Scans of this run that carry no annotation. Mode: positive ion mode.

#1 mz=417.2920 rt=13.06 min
71.0837, 266; 105.0735, 999; 133.1074, 333; 135.1116, 307; 153.0441, 266; 169.0934, 293; 175.0598, 413; 187.0149, 320; 191.0857, 599; 243.1189, 253; 283.2375, 266; 284.0594, 280; 314.1286, 320; 325.2230, 999; 333.2082, 253; 335.8315, 256; 358.1233, 280; 367.3523, 333; 377.1924, 653; 377.2728, 655; 383.1564, 560; 398.8504, 440

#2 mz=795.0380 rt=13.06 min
120.0961, 18; 247.8182, 20; 260.1099, 21; 337.1362, 18; 374.2570, 25; 381.2196, 19; 422.2655, 18; 481.9993, 63; 503.8180, 19; 515.2749, 22; 520.3542, 18; 541.1345, 23; 564.3057, 19; 578.2458, 22; 628.4507, 22; 636.8232, 45; 657.2554, 30; 688.3022, 24; 691.3646, 18; 719.4668, 22; 777.5743, 22; 795.0389, 999

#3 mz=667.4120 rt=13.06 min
115.0784, 16; 150.1067, 23; 153.0935, 20; 157.1199, 47; 186.1290, 18; 191.1248, 16; 219.1096, 32; 265.1614, 16; 326.2499, 37; 371.2353, 19; 375.2749, 26; 384.3404, 16; 385.3635, 16; 400.1770, 16; 429.2862, 32; 455.1830, 18; 506.7082, 16; 554.8776, 19; 593.1375, 36; 602.4894, 32; 628.0497, 18; 667.4034, 999

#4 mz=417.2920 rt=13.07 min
149.0238, 953; 151.1506, 307; 154.0778, 461; 163.0605, 615; 175.0531, 323; 189.0569, 415; 203.0860, 446; 244.2144, 323; 259.0843, 307; 268.2273, 507; 272.2423, 307; 287.1289, 922; 289.1963, 323; 290.8250, 384; 301.1956, 354; 307.1501, 522; 334.9788, 461; 366.3191, 369; 367.3375, 999; 377.2862, 369; 387.0481, 676; 388.3557, 323

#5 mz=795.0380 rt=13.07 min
115.0779, 67; 160.0729, 64; 169.1048, 77; 216.1818, 60; 258.8546, 74; 279.1019, 60; 313.2798, 120; 371.2096, 80; 425.3289, 124; 441.3138, 64; 473.8717, 84; 519.2314, 120; 552.4157, 87; 622.3881, 74; 625.4450, 64; 631.3386, 104; 637.1353, 94; 674.7791, 67; 710.4781, 67; 732.6133, 130; 787.7861, 80; 795.0408, 999

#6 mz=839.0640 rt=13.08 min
121.1039, 46; 223.0817, 34; 232.0403, 43; 233.1888, 166; 236.1029, 46; 304.2404, 32; 314.0918, 57; 330.1019, 37; 382.2881, 41; 439.4430, 73; 441.2506, 32; 503.3255, 37; 561.0807, 36; 625.4102, 45; 635.1987, 54; 644.5645, 43; 649.4167, 54; 777.3162, 45; 786.1634, 41; 788.3664, 36; 822.3290, 36; 839.0656, 999

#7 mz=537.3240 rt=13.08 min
117.9633, 163; 147.0690, 382; 208.0412, 317; 223.0617, 911; 258.1111, 203; 279.2068, 187; 281.0574, 999; 281.2960, 244; 297.2564, 187; 309.2653, 171; 309.2878, 252; 311.2677, 211; 320.0672, 187; 400.1499, 171; 406.3741, 236; 449.2921, 333; 450.2802, 268; 461.1465, 211; 465.2285, 374; 474.6593, 171; 496.2985, 203; 537.3185, 691

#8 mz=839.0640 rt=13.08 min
166.1275, 22; 170.9725, 21; 179.1125, 21; 181.1124, 20; 249.1480, 18; 389.2285, 22; 394.3274, 24; 433.7211, 25; 438.6786, 23; 527.2971, 18; 533.7414, 22; 575.8128, 18; 578.1425, 18; 586.9486, 22; 599.3087, 86; 711.3821, 24; 776.5057, 22; 793.5332, 18; 800.0856, 20; 808.4075, 20; 809.4707, 27; 839.0633, 999

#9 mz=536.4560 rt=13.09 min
97.1065, 505; 112.1224, 252; 133.0814, 210; 137.1006, 305; 149.0612, 273; 163.1489, 221; 175.1412, 210; 207.0305, 221; 211.1298, 284; 223.0673, 599; 223.8848, 294; 266.1871, 252; 273.1354, 221; 281.0547, 999; 293.1413, 221; 309.2559, 452; 331.2137, 368; 346.2851, 252; 364.1363, 252; 410.1183, 221; 457.3550, 400; 491.2985, 221

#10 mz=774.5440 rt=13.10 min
102.9626, 23; 121.1061, 25; 175.1353, 22; 255.2500, 58; 263.2035, 36; 275.1793, 54; 292.1905, 25; 346.3199, 29; 377.1966, 21; 393.3264, 27; 446.1802, 40; 493.9930, 20; 505.3555, 21; 518.3215, 56; 553.4982, 26; 664.4590, 28; 699.4720, 21; 704.2048, 23; 704.2617, 21; 732.1378, 34; 757.5626, 21; 774.5441, 999

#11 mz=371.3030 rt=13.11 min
62.9894, 261; 69.0719, 348; 71.0875, 304; 83.0854, 449; 105.0768, 999; 117.9585, 304; 119.0516, 348; 123.1142, 333; 133.1055, 449; 135.0473, 261; 137.1366, 594; 147.0912, 333; 149.0930, 261; 163.0662, 420; 190.1359, 261; 194.0675, 362; 199.1502, 405; 219.1212, 550; 227.0956, 492; 301.1021, 333; 342.1070, 275; 365.4435, 275

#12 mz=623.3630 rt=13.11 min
101.0963, 999; 261.1447, 526; 279.1998, 604; 285.2554, 920; 299.3076, 788; 371.2430, 500; 390.3410, 526; 392.3301, 788; 416.6882, 552; 422.4408, 500; 442.1125, 631; 447.2894, 552; 447.4256, 999; 499.0625, 657; 504.3831, 552; 539.2670, 578; 542.4622, 683; 561.3958, 631; 577.2834, 526; 579.6025, 604; 582.9530, 631; 593.3564, 526

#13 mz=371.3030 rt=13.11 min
69.0662, 393; 87.0291, 353; 95.0825, 353; 97.1018, 550; 101.0424, 451; 109.0629, 353; 111.1180, 589; 119.0524, 999; 119.0563, 550; 123.1040, 706; 187.0928, 511; 197.1294, 609; 214.0712, 373; 231.1724, 373; 245.1917, 766; 267.0014, 373; 283.1589, 373; 283.1830, 412; 301.2577, 471; 340.2608, 393; 344.0440, 550; 344.2142, 451

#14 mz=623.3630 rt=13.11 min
77.0401, 593; 114.0947, 508; 160.0639, 491; 160.0791, 423; 204.1136, 559; 238.1814, 305; 279.2861, 474; 357.3282, 643; 360.1979, 322; 395.3997, 559; 434.3015, 339; 483.7563, 660; 492.4015, 525; 499.7220, 339; 530.4555, 423; 535.9708, 390; 538.0723, 474; 551.1489, 339; 582.9702, 322; 584.4028, 999; 588.3378, 339; 597.7689, 407

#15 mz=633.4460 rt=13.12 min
157.1314, 163; 208.2057, 107; 239.1596, 102; 277.2954, 102; 290.9008, 102; 306.1982, 224; 357.9842, 107; 371.2718, 153; 422.3520, 158; 435.3417, 127; 441.1302, 147; 462.1361, 143; 491.9117, 102; 497.3295, 102; 517.3693, 173; 531.7613, 143; 546.2115, 127; 554.1573, 102; 554.2064, 117; 598.4205, 112; 604.3552, 117; 633.4510, 999

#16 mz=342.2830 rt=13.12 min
69.0733, 701; 119.0842, 510; 119.0889, 686; 123.0831, 489; 135.0959, 893; 149.0286, 531; 151.1367, 659; 153.0470, 553; 157.0996, 446; 175.0306, 446; 177.1228, 404; 205.1555, 404; 214.1524, 510; 231.1162, 637; 244.0354, 489; 301.0767, 999; 301.2426, 616; 302.1560, 595; 312.2486, 425; 324.2414, 914; 325.0596, 510; 340.3148, 425

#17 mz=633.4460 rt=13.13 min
112.0989, 324; 167.0806, 999; 219.9993, 259; 257.0848, 298; 295.1931, 272; 310.9588, 272; 319.1837, 259; 322.2401, 558; 364.3204, 233; 418.3461, 441; 420.4288, 259; 421.2445, 350; 444.2078, 311; 519.1058, 701; 577.4012, 247; 593.4273, 324; 615.4479, 233; 623.4375, 350

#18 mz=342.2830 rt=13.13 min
78.9909, 215; 149.1130, 222; 156.9919, 141; 165.1291, 283; 176.0549, 162; 181.0463, 128; 184.1108, 162; 185.0211, 128; 201.0803, 229; 215.1919, 215; 238.0894, 182; 239.1650, 162; 256.2120, 256; 257.1889, 148; 257.2143, 162; 258.1554, 155; 258.1904, 141; 284.1514, 155; 286.3214, 364; 290.0221, 162; 302.0789, 276; 342.2876, 999

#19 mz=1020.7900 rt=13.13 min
57.0721, 55; 117.0875, 64; 117.0949, 70; 118.0949, 70; 173.1583, 480; 201.1517, 58; 231.2001, 147; 232.2021, 64; 295.0164, 61; 315.2888, 175; 333.2642, 58; 342.1775, 83; 432.1403, 98; 602.4534, 74; 608.1407, 67; 877.9592, 61; 896.1594, 208; 930.4623, 86; 946.8325, 104; 962.6489, 64; 974.7546, 64; 1020.7849, 999

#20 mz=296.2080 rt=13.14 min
80.0504, 585; 87.0419, 253; 95.0495, 230; 100.0769, 310; 106.0734, 287; 121.0757, 264; 121.1022, 379; 133.0575, 276; 135.1155, 207; 167.1193, 287; 181.0491, 241; 183.1179, 299; 187.0101, 230; 196.1051, 230; 199.0360, 310; 199.1061, 999; 212.1408, 453; 212.1465, 209; 251.0851, 218; 257.1132, 540; 266.1909, 276; 267.1954, 310

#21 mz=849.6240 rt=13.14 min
167.1198, 67; 175.1295, 142; 207.1727, 54; 218.0721, 64; 291.2111, 76; 307.1522, 73; 318.8917, 76; 410.8518, 58; 542.2742, 67; 588.5851, 85; 600.2651, 76; 637.2397, 54; 699.4668, 58; 728.4562, 70; 756.4376, 54; 765.4771, 58; 781.5347, 103; 784.2715, 64; 802.4301, 61; 805.2260, 79; 833.6239, 85; 849.6291, 999

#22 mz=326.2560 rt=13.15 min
89.0589, 506; 123.1164, 329; 138.0907, 329; 145.0775, 287; 147.1160, 260; 159.1181, 356; 173.1266, 260; 178.0362, 287; 181.0500, 246; 194.0696, 301; 212.1507, 260; 215.0333, 630; 226.0999, 246; 226.1744, 780; 240.1867, 999; 251.0372, 274; 269.1488, 397; 269.2148, 246; 285.1142, 657; 295.1520, 246; 299.1208, 246; 309.0549, 301

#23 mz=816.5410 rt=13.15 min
149.0559, 807; 223.1658, 510; 251.1748, 446; 289.2068, 383; 289.2275, 383; 333.2256, 383; 355.0720, 425; 369.1594, 446; 419.2051, 999; 424.3195, 744; 441.2967, 489; 485.1566, 489; 548.0867, 425; 603.2630, 553; 657.3223, 510; 657.4852, 701; 729.5938, 807; 734.9470, 425; 736.3133, 404; 754.2772, 531; 776.0820, 425; 781.5214, 531

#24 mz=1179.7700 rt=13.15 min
305.1410, 413; 636.5547, 310; 654.4875, 344; 689.5157, 379; 699.4866, 362; 746.0627, 310; 785.4902, 724; 788.5346, 465; 904.7168, 999; 973.4084, 344; 1138.6350, 344; 1148.4822, 534

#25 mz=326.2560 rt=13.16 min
117.0750, 359; 145.1039, 796; 148.0884, 312; 158.0987, 375; 159.1097, 796; 171.1179, 421; 172.1199, 999; 173.1337, 421; 203.0956, 812; 212.1424, 390; 229.1052, 359; 229.2349, 343; 235.0178, 593; 243.0647, 359; 243.0801, 671; 272.1875, 390; 280.2230, 328; 284.3394, 375; 286.1102, 328; 287.1157, 484; 297.1384, 312; 308.2057, 406

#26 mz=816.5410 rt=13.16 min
147.0664, 43; 159.0940, 60; 170.0686, 49; 172.1078, 43; 177.1179, 71; 206.9421, 45; 233.1901, 86; 324.9710, 45; 466.4688, 52; 512.2872, 88; 515.3685, 58; 525.1717, 43; 537.4728, 52; 564.3008, 56; 587.5687, 196; 607.3351, 45; 673.3605, 62; 730.9673, 56; 753.5385, 58; 773.5264, 56; 774.5078, 71; 816.5483, 999

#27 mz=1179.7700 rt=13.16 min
215.1637, 50; 319.1441, 52; 595.2656, 47; 610.3026, 50; 901.3867, 82; 1032.6954, 60; 1102.5343, 52; 1119.0150, 100; 1135.6173, 45; 1179.7646, 999

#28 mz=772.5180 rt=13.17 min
117.0900, 12; 253.2261, 12; 303.1428, 22; 305.1677, 12; 330.0995, 13; 349.2793, 12; 363.2407, 12; 400.9810, 11; 405.0513, 14; 414.1431, 16; 432.2595, 12; 437.4740, 11; 533.8317, 26; 546.2029, 12; 607.0486, 14; 613.0330, 22; 655.4081, 13; 736.4600, 27; 741.3157, 12; 743.8943, 12; 752.4974, 14; 772.5219, 999

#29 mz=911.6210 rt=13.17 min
165.0685, 158; 173.1149, 60; 358.0750, 67; 359.2131, 84; 430.9567, 77; 520.1534, 111; 547.3991, 87; 554.0443, 67; 587.5760, 67; 655.6545, 60; 656.6815, 60; 669.7768, 154; 684.0336, 70; 696.0059, 214; 708.3309, 67; 748.9153, 104; 750.3090, 77; 751.3943, 70; 773.0396, 70; 786.2876, 60; 903.0795, 84; 911.6155, 999

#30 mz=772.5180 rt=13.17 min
103.0740, 14; 117.0956, 10; 160.0726, 27; 177.1228, 11; 213.1073, 12; 234.1831, 17; 250.1733, 11; 257.1110, 12; 272.2255, 11; 535.9626, 12; 602.2231, 13; 675.2489, 13; 689.2827, 18; 715.5052, 14; 720.9791, 14; 723.4670, 11; 733.8654, 13; 772.5259, 999

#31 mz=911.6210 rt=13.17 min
437.1790, 149; 461.1972, 230; 526.9750, 124; 538.5159, 112; 559.2093, 124; 685.3705, 112; 795.4255, 137; 867.7870, 118; 880.5142, 124; 911.6169, 999

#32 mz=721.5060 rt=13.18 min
100.1111, 920; 175.1325, 526; 205.1368, 526; 301.0784, 500; 330.2438, 526; 344.0762, 473; 380.2509, 552; 414.0472, 815; 419.2504, 631; 440.7594, 500; 447.2949, 631; 510.3189, 526; 523.7823, 526; 542.8300, 526; 559.1174, 500; 562.2735, 631; 571.4398, 631; 659.4576, 657; 676.3541, 868; 689.2067, 999; 705.3871, 526; 712.9338, 920

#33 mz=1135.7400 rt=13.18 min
376.2320, 483; 671.4854, 433; 765.1562, 350; 796.5367, 300; 801.3338, 999; 867.5675, 333; 943.3513, 350; 961.3057, 300; 969.7172, 333; 992.6786, 333; 1079.3643, 316; 1095.9313, 366

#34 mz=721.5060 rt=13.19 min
101.0981, 86; 101.1128, 148; 157.1050, 98; 160.0760, 98; 257.2508, 90; 289.1743, 94; 307.1115, 82; 396.2266, 102; 449.2815, 82; 485.3366, 94; 486.2859, 98; 507.2628, 102; 507.3033, 102; 541.2438, 82; 573.3951, 86; 621.4156, 94; 651.9098, 115; 655.4174, 115; 677.4783, 86; 704.4355, 107; 705.4872, 82; 721.4991, 999

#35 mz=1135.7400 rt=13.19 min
686.4116, 564; 731.4577, 999; 773.5238, 596; 799.1533, 483; 863.1278, 354; 867.3933, 419; 867.7266, 322; 908.4894, 403; 979.4156, 322; 1055.4226, 870; 1106.1880, 306; 1112.5742, 403; 1128.3313, 371

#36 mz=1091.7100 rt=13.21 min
306.1277, 756; 401.1230, 605; 442.2900, 575; 486.2363, 605; 584.3806, 545; 586.3776, 999; 675.3845, 605; 680.5620, 545; 762.3249, 726; 772.0120, 696; 833.3665, 545; 903.6172, 545; 907.0819, 726; 934.5230, 726; 1015.7220, 545; 1016.5095, 787; 1060.9030, 787; 1073.7941, 726

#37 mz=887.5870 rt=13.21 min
126.9763, 817; 139.9079, 999; 160.0775, 606; 171.1197, 545; 173.1087, 788; 177.1093, 606; 206.1325, 636; 283.1544, 545; 356.0457, 788; 440.2588, 606; 441.2993, 545; 461.1452, 545; 512.0295, 757; 532.4397, 788; 689.2921, 788; 699.0987, 575; 725.3785, 575; 736.1046, 666; 816.5783, 606; 827.3681, 666; 828.8108, 848; 853.0544, 606

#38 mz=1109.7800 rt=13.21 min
573.5750, 666; 588.1721, 600; 594.2079, 766; 625.4353, 999; 657.2795, 600; 688.8914, 666; 709.0765, 733; 712.5001, 666; 731.1408, 766; 775.5467, 699; 840.8447, 600; 884.7651, 800; 986.3253, 666; 1007.3021, 600; 1048.3862, 633; 1070.3757, 633; 1091.4725, 600

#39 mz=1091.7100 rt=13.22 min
145.0504, 240; 628.5533, 399; 652.9641, 306; 735.1128, 240; 756.3112, 426; 938.3036, 999; 964.8458, 266; 1074.3650, 320

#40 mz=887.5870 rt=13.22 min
99.1181, 208; 117.0912, 110; 177.1238, 110; 191.1322, 116; 208.1290, 116; 266.1864, 165; 397.2039, 202; 458.3363, 128; 463.4590, 159; 497.0141, 165; 629.2757, 122; 679.4786, 128; 698.3740, 141; 726.7292, 128; 728.4250, 159; 731.2910, 135; 738.0688, 116; 749.4680, 122; 811.5529, 159; 841.3896, 226; 869.6686, 116; 887.5909, 999

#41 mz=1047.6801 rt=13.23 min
493.2861, 34; 556.3290, 32; 608.0585, 57; 620.7889, 30; 631.8746, 54; 658.2746, 39; 809.1396, 39; 824.0699, 32; 849.8058, 35; 966.9611, 34; 984.4982, 40; 984.9293, 30; 1030.3099, 34; 1047.6655, 999

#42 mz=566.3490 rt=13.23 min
113.1284, 339; 177.1129, 305; 203.1054, 305; 241.0678, 305; 241.1975, 339; 280.2606, 305; 284.1422, 305; 291.2359, 407; 321.1634, 440; 328.2909, 542; 340.3015, 592; 348.2675, 356; 365.2910, 999; 441.7967, 356; 460.9513, 339; 462.3298, 339; 463.4102, 457; 473.1271, 322; 476.4552, 407; 510.0987, 440; 549.4426, 407; 554.1019, 389

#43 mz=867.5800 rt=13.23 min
115.0676, 32; 134.1110, 45; 142.9381, 38; 159.1385, 50; 231.1610, 32; 244.1345, 34; 323.1400, 43; 426.1255, 32; 441.2952, 38; 450.3077, 54; 474.2681, 36; 489.5043, 52; 609.3536, 38; 640.8193, 45; 649.1509, 39; 683.4363, 64; 800.6705, 39; 809.4611, 77; 826.9584, 38; 839.6487, 34; 850.6871, 41; 867.5862, 999

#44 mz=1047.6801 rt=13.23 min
133.0622, 367; 429.2368, 367; 651.3499, 428; 676.0077, 367; 688.9550, 388; 821.4878, 469; 852.5613, 367; 934.3513, 490; 969.4682, 367; 1007.4507, 510; 1032.3568, 408; 1044.0621, 999

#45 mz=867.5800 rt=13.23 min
117.0952, 61; 137.1102, 34; 209.9417, 45; 273.1866, 43; 311.9964, 34; 459.1411, 74; 557.4377, 36; 579.2498, 49; 625.3198, 43; 645.0381, 32; 699.4896, 54; 706.1871, 47; 708.1642, 32; 765.4010, 43; 776.5303, 32; 802.6888, 32; 809.0699, 32; 829.8516, 38; 853.0779, 74; 861.0773, 45; 867.5805, 999

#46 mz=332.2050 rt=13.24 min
133.1049, 528; 185.0935, 566; 203.0257, 339; 212.9904, 660; 214.1370, 377; 221.1184, 999; 228.1174, 396; 248.1532, 358; 262.1582, 339; 275.1160, 396; 302.1924, 452; 304.1635, 471

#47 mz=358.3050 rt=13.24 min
79.0524, 328; 116.0541, 642; 151.1033, 271; 162.0978, 285; 175.0180, 300; 175.9398, 357; 182.0939, 457; 185.1214, 414; 187.0211, 999; 215.0882, 257; 231.2014, 471; 253.1470, 257; 258.2234, 442; 286.2635, 414; 300.2683, 699; 324.9870, 271; 325.0941, 343; 341.0343, 385; 342.0273, 285

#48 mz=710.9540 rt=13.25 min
101.0621, 439; 102.0712, 999; 117.0890, 419; 164.0928, 759; 182.0857, 379; 186.1200, 439; 193.0462, 379; 214.0665, 500; 267.1710, 360; 279.0905, 400; 329.0847, 400; 329.1858, 460; 374.0964, 439; 383.0929, 360; 403.1643, 400; 413.1310, 400; 426.3354, 379; 433.3547, 500; 492.8537, 419; 572.1529, 379; 597.1393, 379; 707.7792, 360

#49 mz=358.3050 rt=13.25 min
81.0690, 207; 88.0190, 230; 116.0471, 207; 153.0366, 253; 163.0688, 241; 171.0706, 310; 190.0734, 230; 195.0602, 528; 204.1750, 241; 207.1090, 218; 216.1764, 276; 260.0938, 333; 277.2194, 310; 283.0370, 287; 300.2738, 276; 304.2922, 356; 324.9952, 999; 325.0357, 287; 326.9701, 563

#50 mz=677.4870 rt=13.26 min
99.0805, 30; 101.0603, 38; 121.1024, 47; 215.0657, 47; 246.0723, 32; 247.0769, 30; 256.1007, 42; 274.1529, 38; 380.0619, 43; 406.2526, 42; 520.5316, 30; 521.3342, 67; 544.0965, 42; 562.0997, 30; 573.9291, 30; 600.5424, 47; 609.2963, 35; 633.0867, 128; 647.3995, 30; 672.2109, 38; 677.4843, 999

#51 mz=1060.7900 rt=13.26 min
104.1046, 21; 227.1661, 18; 227.1888, 37; 227.2009, 159; 227.2155, 29; 228.2061, 28; 247.1468, 18; 359.2809, 21; 413.2739, 29; 446.1292, 16; 447.3365, 18; 533.4730, 17; 758.5696, 17; 852.6705, 17; 913.4855, 18; 914.4466, 21; 987.3184, 18; 994.2365, 21; 1043.5708, 18; 1043.7622, 43; 1045.5676, 18; 1060.7778, 999

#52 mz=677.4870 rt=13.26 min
102.1042, 49; 180.0960, 43; 180.1039, 41; 187.1106, 59; 269.1897, 41; 281.2490, 59; 292.2393, 37; 320.0598, 47; 353.2334, 55; 364.1501, 85; 425.2547, 43; 442.2283, 37; 444.1983, 39; 481.2616, 43; 520.4136, 45; 526.7338, 51; 534.3445, 98; 587.1841, 61; 623.5813, 41; 628.4675, 59; 648.4185, 43; 677.4826, 999

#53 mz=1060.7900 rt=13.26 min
115.0809, 73; 219.1167, 29; 227.1993, 230; 271.2221, 67; 422.1718, 26; 527.3438, 55; 535.3799, 27; 567.5092, 30; 635.2451, 27; 683.7761, 62; 685.5704, 78; 730.4352, 41; 734.3395, 27; 870.1893, 29; 999.4772, 27; 1060.7776, 999

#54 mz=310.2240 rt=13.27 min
95.0499, 376; 111.0480, 363; 113.0980, 441; 161.0801, 312; 172.1105, 766; 179.1131, 454; 213.1410, 337; 226.1552, 272; 227.0838, 324; 228.0795, 545; 228.2365, 324; 229.1630, 272; 239.0896, 272; 239.9625, 649; 240.1796, 480; 251.0860, 286; 251.1069, 999; 251.1271, 389; 267.1988, 272; 268.2076, 337; 280.2104, 312; 281.2168, 532

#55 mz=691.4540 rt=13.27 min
87.0478, 82; 131.0737, 117; 197.1585, 75; 233.1804, 130; 255.1709, 69; 257.0439, 69; 291.2173, 86; 346.1650, 124; 389.1746, 72; 410.4003, 154; 457.6505, 99; 506.3034, 82; 523.2525, 130; 524.2672, 69; 527.3918, 69; 559.4790, 137; 560.9253, 86; 571.6939, 86; 573.4675, 86; 655.4572, 79; 655.6114, 75; 691.4456, 999

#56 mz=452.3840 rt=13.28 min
85.0611, 83; 100.0719, 77; 100.0762, 53; 100.1136, 63; 111.0413, 89; 111.0468, 262; 128.0692, 216; 129.0598, 80; 133.0871, 133; 152.1155, 63; 177.1093, 70; 182.1564, 710; 210.1505, 999; 329.1969, 135; 331.3455, 55; 368.2800, 78; 382.2144, 65; 391.0334, 68; 392.2302, 65; 407.3344, 75; 411.2950, 68; 411.3840, 55

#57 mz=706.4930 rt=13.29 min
137.1122, 435; 175.1330, 881; 217.1644, 229; 244.1632, 343; 279.2362, 286; 291.2266, 252; 305.1624, 229; 323.2047, 297; 413.2271, 400; 419.3014, 560; 432.9616, 275; 465.3891, 538; 473.0351, 252; 606.5136, 297; 621.3998, 252; 638.3989, 240; 663.4595, 229; 674.5137, 240; 674.8831, 229; 684.1099, 229; 691.7970, 492; 706.4886, 999

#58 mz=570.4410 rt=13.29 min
89.0551, 333; 89.0608, 686; 129.0652, 462; 133.0819, 389; 177.1163, 999; 243.0945, 333; 283.1693, 389; 296.1739, 500; 371.2138, 537; 399.1146, 370; 483.3589, 462; 497.2270, 351; 529.2870, 592; 541.3701, 462; 552.3878, 555; 552.4873, 370; 561.5848, 370

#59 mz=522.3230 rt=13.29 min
82.0755, 574; 123.1171, 446; 168.0963, 383; 228.0803, 446; 249.0370, 638; 269.2323, 744; 281.0477, 425; 297.2530, 404; 300.1162, 680; 410.2673, 446; 410.3088, 489; 446.3252, 383; 459.3113, 510; 459.3865, 383; 462.0523, 446; 481.2772, 425; 481.3327, 999; 505.3405, 531; 522.3159, 978

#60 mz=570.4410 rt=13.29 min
83.0851, 184; 89.0604, 242; 133.0886, 999; 134.0897, 194; 160.0793, 194; 177.1240, 281; 221.1373, 262; 243.0993, 213; 314.1212, 175; 371.2170, 504; 371.2312, 184; 372.2388, 281; 399.3440, 175; 465.1998, 291; 495.3506, 175; 509.4271, 204; 570.4340, 233

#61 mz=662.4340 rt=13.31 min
97.0694, 999; 171.0991, 362; 187.1440, 414; 223.0541, 396; 290.7306, 569; 317.1763, 414; 340.1303, 310; 345.0899, 448; 349.1828, 310; 354.1831, 999; 357.1270, 345; 377.2313, 345; 403.7621, 500; 411.1968, 345; 447.7181, 448; 457.2487, 465; 463.2755, 362; 483.3557, 379; 578.4678, 379; 584.8486, 431; 618.3932, 362; 662.4277, 327

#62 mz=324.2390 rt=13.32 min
93.0297, 444; 94.0623, 555; 110.1066, 488; 121.0999, 444; 127.0285, 800; 133.0997, 733; 142.9992, 400; 168.1767, 999; 171.1017, 400; 189.1016, 666; 193.0887, 533; 200.1044, 466; 211.1277, 400; 238.1690, 911; 252.1885, 444; 266.9947, 999; 268.1079, 400; 284.2940, 999; 295.0522, 422; 295.1431, 533; 308.1544, 400; 309.1506, 555

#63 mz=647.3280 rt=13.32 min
100.1168, 555; 135.0794, 555; 163.0504, 511; 165.0945, 444; 172.1197, 821; 191.1009, 422; 248.2189, 488; 273.0683, 666; 291.2340, 422; 313.3004, 444; 319.2256, 511; 360.1965, 511; 396.2353, 755; 411.3500, 599; 476.8061, 999; 487.7592, 866; 515.3827, 422; 520.0078, 444; 563.4187, 711; 583.4694, 688; 611.2671, 466; 629.3428, 599

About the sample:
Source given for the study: cover crops
Preparation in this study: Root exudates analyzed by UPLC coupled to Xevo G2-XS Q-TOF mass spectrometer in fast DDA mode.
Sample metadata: material: root exudate
Project: CoverCrop RootExudates LCMS/MS DDA
Accession: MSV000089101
